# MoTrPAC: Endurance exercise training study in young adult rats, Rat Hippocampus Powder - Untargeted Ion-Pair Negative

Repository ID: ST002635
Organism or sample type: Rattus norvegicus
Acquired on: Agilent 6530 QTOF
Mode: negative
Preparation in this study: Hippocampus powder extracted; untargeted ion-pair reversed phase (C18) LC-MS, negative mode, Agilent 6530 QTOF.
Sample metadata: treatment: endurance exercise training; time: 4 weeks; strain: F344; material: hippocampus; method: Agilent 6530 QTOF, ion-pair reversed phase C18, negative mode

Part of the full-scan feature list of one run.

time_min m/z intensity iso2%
10.97 652.047 4.5e3 -
11.05 663.048 1.3e3 -
11.20 194.989 2.9e3 -
11.20 84.991 2.2e3 -
11.20 241.010 1.3e3 -
11.20 459.194 1.3e3 -
11.20 116.928 1.2e3 -
11.22 178.977 3.5e3 -
11.22 443.183 1.6e3 -
11.25 1146.067 2.1e3 28
11.27 1124.086 5.2e3 21
11.27 161.913 1.5e3 -
11.29 1137.120 4.3e3 31
11.29 1159.102 3.3e3 -
11.29 112.986 3.0e3 -
11.29 226.995 1.6e3 -
11.29 131.945 1.4e3 -
11.29 259.001 1.3e3 -
11.30 377.190 1.3e3 -
11.34 115.920 2.3e3 -
11.35 999.317 2.2e3 21
11.35 886.061 1.5e3 -
11.37 908.041 1.4e3 -
11.37 892.070 1.3e3 -
11.37 1106.272 1.1e3 -
11.39 1149.976 4.4e3 20
11.39 100.934 1.5e3 -
11.39 852.138 1.2e3 -
11.42 842.104 1.5e3 -
11.47 937.059 5.6e3 12
11.47 915.076 4.9e3 18
11.47 1022.035 3.5e3 16
11.47 1107.013 2.8e3 -
11.47 1191.990 2.0e3 -
11.50 910.147 1.3e3 -
11.50 400.324 1.2e3 -
11.52 1055.350 2.0e3 -
11.52 914.415 1.5e3 -
11.54 366.265 3.7e3 -
11.54 372.214 3.0e3 -
